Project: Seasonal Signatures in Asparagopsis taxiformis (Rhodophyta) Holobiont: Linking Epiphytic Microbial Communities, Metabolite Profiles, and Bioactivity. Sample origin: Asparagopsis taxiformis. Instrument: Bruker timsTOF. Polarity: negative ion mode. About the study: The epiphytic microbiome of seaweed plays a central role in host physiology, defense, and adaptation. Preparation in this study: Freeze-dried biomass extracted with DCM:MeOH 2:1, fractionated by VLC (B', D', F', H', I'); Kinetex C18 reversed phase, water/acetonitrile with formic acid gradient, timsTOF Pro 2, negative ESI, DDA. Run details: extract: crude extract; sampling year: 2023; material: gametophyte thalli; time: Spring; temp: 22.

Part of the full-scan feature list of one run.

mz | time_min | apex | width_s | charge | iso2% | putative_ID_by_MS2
310.8785 | 12.26 | 4.2e3 | 54 | - | - |
434.8550 | 12.26 | 3.8e3 | 56 | - | - |
244.9065 | 12.30 | 3.8e3 | 57 | - | - |
376.9076 | 12.32 | 5.1e3 | 38 | - | - |
122.9679 | 12.35 | 1.1e4 | 55 | - | - |
194.9064 | 12.51 | 1.2e4 | 71 | - | - |
141.0173 | 13.45 | 5.0e3 | 126 | - | - |
222.9156 | 13.53 | 4.1e3 | 64 | - | - |
328.8812 | 13.57 | 4.7e3 | 56 | - | - |
394.8520 | 13.57 | 4.1e3 | 50 | - | - |
506.8337 | 13.66 | 3.7e3 | 36 | - | - |
440.8615 | 13.68 | 5.8e3 | 38 | - | - |
144.9652 | 13.68 | 4.4e3 | 13 | - | - |
350.8713 | 13.70 | 4.3e3 | 45 | - | - |
239.0783 | 13.72 | 3.2e4 | 8 | 1 | 9 |
261.0602 | 13.72 | 7.8e3 | 9 | 1 | - |
221.0676 | 13.72 | 5.7e3 | 9 | - | - |
301.0529 | 13.72 | 3.9e3 | 11 | - | - |
221.1550 | 13.74 | 1.1e4 | 6 | 1 | - |
293.1767 | 13.76 | 7.0e4 | 6 | 1 | - | C17H25O4-
236.1060 | 13.76 | 1.8e4 | 6 | 1 | - |
220.1474 | 13.76 | 9.0e3 | 7 | - | - |
315.1584 | 13.76 | 6.0e3 | 5 | - | - |
204.9139 | 13.81 | 4.8e3 | 46 | - | - |
416.8431 | 13.81 | 3.5e3 | 42 | - | - |
277.1851 | 13.92 | 9.0e3 | 7 | 1 | - |
235.1221 | 13.94 | 1.6e4 | 6 | 1 | - |
221.1553 | 13.94 | 1.1e4 | 6 | - | - |
292.1931 | 13.94 | 6.2e3 | 6 | - | - |
265.1489 | 13.96 | 3.4e3 | 4 | - | - |
291.2006 | 13.97 | 6.3e3 | 8 | - | - |
311.1692 | 13.99 | 4.5e3 | 5 | - | - |
305.2162 | 14.04 | 4.1e3 | 7 | - | - |
325.1849 | 14.06 | 4.0e3 | 6 | - | - |
473.2842 | 14.20 | 3.6e3 | 4 | - | - |
199.1707 | 14.32 | 3.5e3 | 5 | - | - |
365.1650 | 14.33 | 8.4e3 | 31 | 1 | - |
429.2482 | 14.35 | 3.5e3 | 41 | - | - |
312.2917 | 14.35 | 3.2e3 | 43 | - | - |
700.3257 | 14.39 | 1.0e4 | 35 | 1 | - |
473.3862 | 14.40 | 1.1e4 | 31 | 1 | 15 |
533.4072 | 14.40 | 5.2e3 | 31 | 1 | - |
511.3607 | 14.42 | 3.7e3 | 24 | - | - |
407.2663 | 14.44 | 2.4e4 | 38 | 1 | - |
329.2892 | 14.44 | 1.8e4 | 44 | - | - |
389.3103 | 14.44 | 9.9e3 | 36 | 1 | - |
686.3100 | 14.44 | 5.7e3 | 28 | 1 | - |
305.1983 | 14.45 | 1.7e4 | 37 | 1 | - |
443.2432 | 14.47 | 8.8e3 | 28 | 1 | - |
330.2917 | 14.51 | 4.6e3 | 42 | - | - |
509.3630 | 14.54 | 7.3e3 | 28 | 1 | - |
467.2875 | 14.54 | 4.7e3 | 35 | 1 | - |
445.2404 | 14.54 | 4.0e3 | 27 | - | - |
205.1603 | 14.65 | 4.0e4 | 7 | 1 | - |
239.2022 | 14.65 | 3.3e3 | 5 | - | - |
227.2024 | 14.77 | 1.6e4 | 6 | 1 | - |
